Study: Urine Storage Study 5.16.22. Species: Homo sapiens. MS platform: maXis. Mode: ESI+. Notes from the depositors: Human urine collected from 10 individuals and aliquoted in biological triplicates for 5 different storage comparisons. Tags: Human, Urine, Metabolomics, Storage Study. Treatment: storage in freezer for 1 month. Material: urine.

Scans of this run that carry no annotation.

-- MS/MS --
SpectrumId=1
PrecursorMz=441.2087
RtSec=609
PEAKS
123.0390 <100>
133.0838 <47>
165.0522 <33>
177.0885 <30>
181.0834 <49>
195.1020 <34>
197.0781 <38>
223.0920 <49>
251.1256 <45>
255.1190 <45>
267.1219 <48>
269.1368 <57>
311.1483 <29>
439.2284 <59>

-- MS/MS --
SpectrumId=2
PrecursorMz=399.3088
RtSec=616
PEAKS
121.0639 <16>
123.0429 <5>
165.0888 <20>
195.0963 <5>
197.0737 <5>
209.0773 <10>
209.1175 <4>
233.1874 <6>
237.1062 <6>
255.1182 <5>
271.1555 <5>
397.1947 <5>
399.3074 <100>

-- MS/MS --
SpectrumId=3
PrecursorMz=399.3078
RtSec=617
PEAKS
121.0624 <15>
123.0383 <7>
133.0847 <5>
137.0571 <5>
165.0897 <11>
197.0764 <5>
207.1001 <5>
209.0775 <9>
211.0910 <6>
237.1117 <4>
255.1201 <4>
265.1105 <5>
271.1541 <10>
399.3088 <100>

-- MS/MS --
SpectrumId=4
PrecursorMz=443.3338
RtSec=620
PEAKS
121.0623 <5>
123.0401 <11>
133.0862 <5>
137.0564 <3>
137.0938 <3>
147.0825 <4>
177.0855 <4>
179.0668 <5>
181.0811 <4>
183.0618 <3>
193.0757 <3>
197.0764 <5>
233.1893 <5>
237.1096 <5>
237.1457 <3>
253.1018 <4>
255.1185 <4>
295.1459 <4>
323.1427 <3>
441.2335 <3>
443.3344 <100>

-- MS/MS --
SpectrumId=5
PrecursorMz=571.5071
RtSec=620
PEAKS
89.0581 <4>
121.0618 <5>
123.0435 <9>
133.0827 <16>
137.0576 <7>
153.0877 <5>
179.1052 <4>
181.0825 <5>
183.0596 <5>
195.0999 <7>
197.0790 <9>
205.1234 <4>
209.0775 <9>
211.0884 <4>
221.1120 <5>
223.0932 <7>
237.1091 <10>
325.1608 <4>
371.2368 <5>
569.2941 <4>
569.4861 <8>
571.5054 <100>

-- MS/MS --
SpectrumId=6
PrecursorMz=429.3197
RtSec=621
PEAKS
114.0640 <11>
123.0392 <15>
209.0780 <8>
237.1106 <6>
427.2290 <6>
427.2983 <7>
429.3185 <100>

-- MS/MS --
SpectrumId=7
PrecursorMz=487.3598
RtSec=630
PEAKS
123.0396 <12>
133.0844 <7>
137.0938 <5>
181.0826 <4>
193.0830 <4>
195.0988 <4>
197.0749 <5>
209.0789 <7>
223.0937 <5>
239.0903 <5>
485.3940 <6>
487.3593 <100>

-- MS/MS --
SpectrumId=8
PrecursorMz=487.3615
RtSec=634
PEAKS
121.0606 <4>
123.0398 <5>
137.0556 <5>
181.0824 <4>
255.1184 <5>
487.3602 <100>

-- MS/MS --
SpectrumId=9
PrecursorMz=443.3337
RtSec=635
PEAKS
89.0582 <4>
121.0628 <5>
123.0394 <10>
123.0799 <3>
137.0563 <6>
165.0905 <4>
181.0829 <7>
193.0791 <4>
194.0910 <3>
195.1022 <3>
197.0800 <3>
209.0767 <3>
223.0983 <3>
239.0915 <2>
381.1882 <5>
443.3344 <100>

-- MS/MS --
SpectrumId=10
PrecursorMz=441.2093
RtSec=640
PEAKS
89.0571 <25>
121.0641 <48>
123.0398 <100>
163.0716 <29>
164.0785 <26>
165.0914 <36>
177.0853 <47>
179.0694 <25>
181.0806 <74>
193.0762 <26>
195.0996 <43>
197.0808 <28>
209.0787 <39>
233.1873 <27>
235.1277 <54>
237.1071 <63>
251.1285 <33>
255.1203 <47>
261.1274 <31>
297.1327 <25>
311.1504 <28>
439.1920 <30>

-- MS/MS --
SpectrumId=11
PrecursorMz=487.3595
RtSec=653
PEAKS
123.0402 <9>
137.0591 <5>
179.0668 <5>
197.0777 <5>
209.0764 <9>
271.1112 <4>
485.3418 <5>
487.3594 <100>

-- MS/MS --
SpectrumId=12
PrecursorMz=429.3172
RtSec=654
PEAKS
123.0387 <5>
295.1514 <5>
427.2977 <10>
429.3163 <100>

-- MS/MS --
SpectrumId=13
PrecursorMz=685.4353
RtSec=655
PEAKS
685.4348 <100>

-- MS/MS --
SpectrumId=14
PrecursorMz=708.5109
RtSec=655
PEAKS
439.2013 <14>
495.2669 <59>
496.2688 <18>
551.3274 <91>
552.3311 <33>
553.3361 <7>
607.3912 <100>
608.3942 <35>
609.3969 <7>
663.4534 <83>
664.4565 <49>
665.4648 <8>
708.5109 <21>

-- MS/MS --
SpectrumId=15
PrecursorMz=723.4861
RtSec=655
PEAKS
495.2642 <19>
496.2703 <6>
551.3272 <25>
552.3322 <9>
607.3899 <23>
608.3948 <12>
663.4523 <17>
664.4584 <8>
685.4351 <100>
686.4385 <34>

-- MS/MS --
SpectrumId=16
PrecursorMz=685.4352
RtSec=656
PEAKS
685.4351 <100>

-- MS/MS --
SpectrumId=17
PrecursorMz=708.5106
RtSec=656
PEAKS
439.2021 <14>
495.2644 <80>
496.2676 <31>
551.3275 <100>
552.3288 <36>
553.3334 <4>
607.3907 <97>
608.3909 <34>
609.3940 <6>
663.4535 <85>
664.4581 <29>
665.4594 <8>
708.5108 <20>

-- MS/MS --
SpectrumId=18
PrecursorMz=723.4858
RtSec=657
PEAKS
495.2651 <19>
496.2680 <5>
551.3276 <24>
552.3321 <8>
607.3903 <20>
608.3931 <9>
663.4542 <14>
664.4548 <7>
685.4352 <100>
686.4388 <31>
687.4434 <4>

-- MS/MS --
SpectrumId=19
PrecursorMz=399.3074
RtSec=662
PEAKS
93.0669 <4>
121.0627 <9>
123.0399 <5>
133.0826 <4>
165.0865 <5>
181.0773 <5>
193.0835 <6>
197.0739 <11>
207.0951 <4>
209.0786 <6>
267.1221 <4>
271.1544 <8>
397.1817 <5>
397.2310 <4>
399.3089 <100>

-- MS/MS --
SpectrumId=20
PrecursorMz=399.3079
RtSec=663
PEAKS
121.0640 <14>
123.0410 <10>
165.0901 <7>
173.1316 <5>
183.0595 <5>
193.0837 <5>
207.0944 <6>
209.0733 <6>
233.1871 <7>
235.0921 <8>
267.1187 <8>
271.1556 <5>
399.3080 <100>

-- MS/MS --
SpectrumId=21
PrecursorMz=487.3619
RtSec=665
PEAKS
121.0609 <7>
123.0407 <8>
123.0798 <6>
181.0844 <5>
205.1256 <4>
209.0761 <4>
297.1334 <4>
487.3597 <100>

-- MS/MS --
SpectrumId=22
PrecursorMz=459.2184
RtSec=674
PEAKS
123.0393 <10>
137.0544 <7>
193.0809 <5>
197.0768 <12>
211.0929 <4>
253.1034 <4>
457.2509 <5>
457.3497 <100>

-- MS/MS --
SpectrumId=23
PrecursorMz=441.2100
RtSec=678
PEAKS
123.0397 <94>
137.0590 <35>
165.0488 <40>
165.0857 <40>
177.0856 <35>
181.0827 <45>
193.0841 <36>
197.0767 <51>
209.0806 <81>
209.1181 <38>
221.1127 <34>
223.0903 <59>
233.1906 <39>
237.1078 <100>
251.1254 <78>
253.1033 <32>
253.1424 <43>
255.1227 <63>
261.1360 <39>
293.1371 <34>
439.2045 <33>
441.2061 <45>

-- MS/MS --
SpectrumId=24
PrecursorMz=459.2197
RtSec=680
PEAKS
123.0401 <16>
181.0819 <8>
193.0833 <6>
195.0986 <5>
197.0787 <10>
255.1201 <11>
457.2665 <8>
457.3488 <100>

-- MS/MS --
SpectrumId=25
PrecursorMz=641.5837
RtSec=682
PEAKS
123.0402 <14>
165.0810 <5>
193.0819 <8>
195.1003 <5>
197.0766 <7>
209.0805 <10>
223.0922 <6>
237.1052 <9>
239.0869 <5>
267.1183 <8>
279.1513 <6>
293.1359 <6>
295.1550 <6>
325.1584 <6>
639.3286 <6>
641.5822 <100>

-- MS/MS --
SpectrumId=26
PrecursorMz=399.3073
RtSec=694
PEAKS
121.0620 <8>
133.0841 <5>
165.0925 <7>
193.0829 <11>
209.0780 <6>
267.1223 <7>
399.3092 <100>

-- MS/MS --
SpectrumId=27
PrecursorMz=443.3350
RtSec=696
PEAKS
121.0614 <5>
123.0396 <6>
155.0672 <4>
165.0908 <6>
179.0660 <5>
181.0830 <4>
237.1093 <10>
255.1253 <5>
311.1482 <5>
315.1789 <5>
443.3339 <100>

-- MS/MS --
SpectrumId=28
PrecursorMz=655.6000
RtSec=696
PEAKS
123.0405 <10>
133.0831 <4>
181.0828 <4>
193.0820 <3>
197.0739 <3>
237.1032 <2>
277.1388 <3>
281.0990 <2>
311.1447 <2>
569.4904 <2>
655.6021 <100>

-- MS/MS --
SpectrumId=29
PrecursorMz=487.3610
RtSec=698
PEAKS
137.0571 <5>
179.0643 <7>
181.0821 <8>
209.0768 <7>
255.1190 <5>
487.3603 <100>

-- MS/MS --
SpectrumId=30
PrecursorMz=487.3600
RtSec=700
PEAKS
123.0405 <10>
197.0774 <8>
209.0794 <6>
233.1905 <4>
485.2246 <4>
485.3863 <7>
487.3607 <100>
